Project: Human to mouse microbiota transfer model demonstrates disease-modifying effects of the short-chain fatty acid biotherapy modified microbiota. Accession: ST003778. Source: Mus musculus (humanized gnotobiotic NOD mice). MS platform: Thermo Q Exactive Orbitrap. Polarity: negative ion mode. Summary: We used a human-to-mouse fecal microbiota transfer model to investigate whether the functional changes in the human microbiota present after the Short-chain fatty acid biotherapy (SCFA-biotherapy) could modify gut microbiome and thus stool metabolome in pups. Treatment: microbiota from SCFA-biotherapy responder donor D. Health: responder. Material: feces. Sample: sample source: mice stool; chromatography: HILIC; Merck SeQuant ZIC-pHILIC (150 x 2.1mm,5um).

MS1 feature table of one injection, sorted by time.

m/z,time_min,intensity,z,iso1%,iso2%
237.1243,8.08,6.2e5,-,-,-
398.1697,8.08,4.6e5,-,-,-
178.5954,8.08,3.1e5,-,-,-
275.0912,8.08,2.6e5,-,-,-
364.1634,8.09,8.5e5,-,-,-
359.0967,8.09,6.0e5,-,-,-
152.9863,8.09,5.6e5,-,-,-
289.1077,8.09,4.1e5,-,-,-
269.1393,8.09,4.0e5,-,-,-
350.1243,8.09,3.8e5,-,-,-
221.0568,8.09,2.7e5,-,-,-
392.1800,8.09,2.6e5,-,-,-
184.1091,8.11,2.0e6,-,-,-
207.0391,8.11,5.1e5,-,-,-
514.3256,8.11,4.2e5,-,-,-
615.3908,8.11,4.0e5,-,-,-
196.0280,8.11,3.7e5,-,-,-
225.0073,8.11,3.0e5,-,-,-
221.0666,8.11,2.9e5,-,-,-
248.0925,8.11,2.7e5,-,-,-
167.0462,8.11,2.6e5,-,-,-
206.0127,8.13,2.0e6,-,-,-
175.0248,8.13,1.8e6,-,-,-
341.1476,8.13,1.6e6,-,-,-
305.1152,8.13,7.7e5,-,-,-
260.0767,8.13,5.2e5,-,-,-
205.0353,8.13,5.0e5,-,-,-
232.0470,8.13,5.0e5,-,-,-
247.0717,8.13,4.2e5,-,-,-
339.0716,8.13,3.9e5,-,-,-
301.0360,8.13,3.9e5,-,-,-
242.2207,8.13,2.9e5,-,-,-
273.1340,8.13,2.7e5,-,-,-
293.0672,8.13,2.6e5,-,-,-
111.0199,8.14,2.1e6,-,-,-
257.1145,8.14,3.2e5,-,-,-
204.5601,8.14,2.9e5,-,-,-
412.1542,8.14,2.9e5,-,-,-
108.0453,8.14,2.6e5,-,-,-
227.0673,8.16,1.4e6,-,-,-
251.0231,8.16,7.9e5,-,-,-
245.0126,8.16,5.6e5,-,-,-
351.1816,8.16,4.3e5,-,-,-
223.0723,8.16,3.3e5,-,-,-
118.9806,8.16,2.5e5,-,-,-
311.1243,8.17,2.5e6,1,17,-
139.0035,8.17,9.3e5,-,-,-
676.3922,8.17,4.9e5,-,-,-
337.1395,8.17,4.1e5,-,-,-
211.0975,8.17,3.5e5,-,-,-
246.0445,8.17,3.3e5,-,-,-
226.1085,8.17,2.8e5,-,-,-
284.0761,8.17,2.6e5,-,-,-
255.0882,8.19,2.6e6,-,-,-
214.0719,8.19,2.3e6,-,-,-
218.0128,8.19,5.8e5,-,-,-
152.0717,8.19,4.2e5,-,-,-
338.1238,8.19,3.8e5,-,-,-
342.1193,8.19,3.7e5,-,-,-
253.2172,8.19,3.1e5,-,-,-
188.1122,8.19,2.6e5,-,-,-
376.0701,8.19,2.5e5,-,-,-
614.3917,8.20,1.3e6,-,-,-
265.0926,8.20,1.1e6,-,-,-
162.0559,8.20,6.5e5,-,-,-
247.0607,8.20,5.0e5,-,-,-
109.0293,8.20,3.8e5,-,-,-
321.1450,8.20,3.7e5,-,-,-
303.1447,8.20,2.8e5,-,-,-
302.0343,8.20,2.7e5,-,-,-
258.0624,8.22,4.0e5,-,-,-
239.0922,8.22,3.8e5,-,-,-
278.1150,8.23,6.8e5,-,-,-
209.0819,8.23,4.9e5,-,-,-
211.0281,8.25,2.0e6,-,-,-
168.0301,8.25,4.3e5,-,-,-
135.0451,8.25,4.0e5,-,-,-
412.1249,8.25,3.1e5,-,-,-
225.1127,8.25,2.8e5,-,-,-
263.0774,8.25,2.7e5,-,-,-
145.0141,8.26,1.5e6,-,-,-
222.1247,8.26,8.0e5,-,-,-
334.1379,8.26,6.9e5,-,-,-
251.1129,8.26,5.3e5,-,-,-
371.0614,8.26,3.6e5,-,-,-
152.0352,8.26,3.5e5,-,-,-
205.0175,8.26,3.0e5,-,-,-
115.0400,8.28,1.3e6,-,-,-
267.0180,8.28,3.9e5,-,-,-
231.0985,8.28,3.6e5,-,-,-
224.0661,8.28,2.9e5,-,-,-
149.0718,8.28,2.5e5,-,-,-
176.0750,8.29,2.6e6,1,13,-
167.0348,8.29,1.4e6,-,-,-
399.0819,8.29,7.2e5,-,-,-
131.0825,8.29,6.4e5,-,-,-
258.9611,8.29,6.1e5,-,-,-
260.9590,8.29,5.0e5,-,-,-
331.0827,8.29,4.5e5,-,-,-
163.0069,8.29,4.3e5,-,-,-
355.1492,8.29,3.8e5,-,-,-
258.0442,8.29,3.7e5,-,-,-
347.1459,8.31,5.4e5,-,-,-
288.0814,8.31,3.9e5,-,-,-
179.0924,8.32,2.6e6,1,11,11
333.1342,8.32,2.5e6,-,-,-
217.0912,8.32,8.7e5,-,-,-
421.1595,8.32,3.3e5,-,-,-
242.1032,8.34,1.9e6,-,-,-
480.2186,8.34,4.7e5,-,-,-
271.0942,8.34,4.6e5,-,-,-
350.1837,8.34,3.5e5,-,-,-
186.0408,8.34,3.3e5,-,-,-
343.1306,8.34,3.3e5,-,-,-
236.0233,8.34,3.2e5,-,-,-
610.1488,8.34,2.9e5,-,-,-
153.0390,8.34,2.6e5,-,-,-
253.0370,8.34,2.5e5,-,-,-
344.1824,8.34,2.5e5,-,-,-
361.2230,8.34,2.5e5,-,-,-
141.0193,8.35,1.4e6,-,-,-
160.0614,8.35,1.2e6,-,-,-
282.2520,8.35,6.1e5,-,-,-
126.0672,8.35,4.1e5,-,-,-
226.0179,8.35,4.0e5,-,-,-
197.0566,8.35,4.0e5,-,-,-
440.1492,8.35,3.5e5,-,-,-
313.0924,8.35,3.5e5,-,-,-
437.1568,8.35,2.9e5,-,-,-
112.9855,8.35,2.9e5,-,-,-
421.1297,8.35,2.7e5,-,-,-
265.1193,8.35,2.5e5,-,-,-
379.1768,8.37,6.3e5,-,-,-
461.1082,8.38,9.5e5,-,-,-
161.0643,8.38,3.4e5,-,-,-
161.0314,8.38,3.4e5,-,-,-
301.1404,8.38,2.8e5,-,-,-
138.0195,8.38,2.5e5,-,-,-
103.0400,8.40,6.0e5,-,-,-
372.2137,8.40,4.1e5,-,-,-
350.0723,8.40,3.6e5,-,-,-
282.0618,8.40,3.0e5,-,-,-
309.1096,8.40,2.7e5,-,-,-
293.0668,8.40,2.6e5,-,-,-
315.1677,8.41,8.6e5,-,-,-
348.1194,8.41,6.2e5,-,-,-
300.1083,8.41,3.5e5,-,-,-
289.5660,8.41,3.3e5,-,-,-
253.1193,8.41,2.8e5,-,-,-
340.1029,8.43,7.1e5,-,-,-
359.1149,8.43,6.0e5,-,-,-
233.0125,8.43,4.8e5,-,-,-
283.0810,8.43,2.8e5,-,-,-
314.1376,8.44,9.7e5,-,-,-
183.0297,8.44,6.6e5,-,-,-
260.0865,8.44,4.8e5,-,-,-
462.1116,8.44,3.1e5,-,-,-
178.0410,8.44,3.1e5,-,-,-
224.0673,8.44,2.7e5,-,-,-
228.0514,8.44,2.7e5,-,-,-
222.0441,8.46,1.9e6,-,-,-
399.1022,8.46,1.2e6,-,-,-
169.0142,8.46,4.1e5,-,-,-
365.1964,8.46,2.9e5,-,-,-
338.0891,8.46,2.5e5,-,-,-
216.0511,8.47,1.6e6,-,-,-
255.0736,8.47,1.2e6,-,-,-
289.0643,8.47,9.2e5,-,-,-
281.1260,8.47,8.1e5,-,-,-
167.0461,8.47,3.9e5,-,-,-
349.1403,8.47,3.0e5,-,-,-
139.0512,8.47,2.5e5,-,-,-
136.9912,8.49,6.3e5,-,-,-
394.1140,8.49,3.1e5,-,-,-
287.1258,8.49,2.9e5,-,-,-
296.0772,8.49,2.6e5,-,-,-
220.0283,8.50,5.5e5,-,-,-
303.1086,8.50,3.2e5,-,-,-
276.0980,8.50,3.0e5,-,-,-
133.0582,8.50,3.0e5,-,-,-
432.1230,8.50,2.7e5,-,-,-
164.0716,8.50,2.5e5,-,-,-
283.0642,8.52,2.3e6,2,36,-
191.0605,8.52,6.8e5,-,-,-
563.1489,8.52,4.8e5,-,-,-
256.0653,8.52,4.4e5,-,-,-
428.1787,8.52,3.1e5,-,-,-
220.0731,8.52,2.8e5,-,-,-
235.1192,8.52,2.6e5,-,-,-
182.0459,8.53,2.6e6,1,12,-
251.0561,8.53,1.9e6,-,-,-
190.0729,8.53,1.4e6,-,-,-
302.0820,8.53,8.1e5,-,-,-
178.0510,8.53,5.8e5,-,-,-
339.1205,8.53,2.8e5,-,-,-
108.0454,8.53,2.6e5,-,-,-
371.1577,8.55,8.8e5,1,25,-
249.0880,8.55,8.7e5,-,-,-
385.1427,8.55,6.4e5,-,-,-
617.2632,8.55,5.0e5,-,-,-
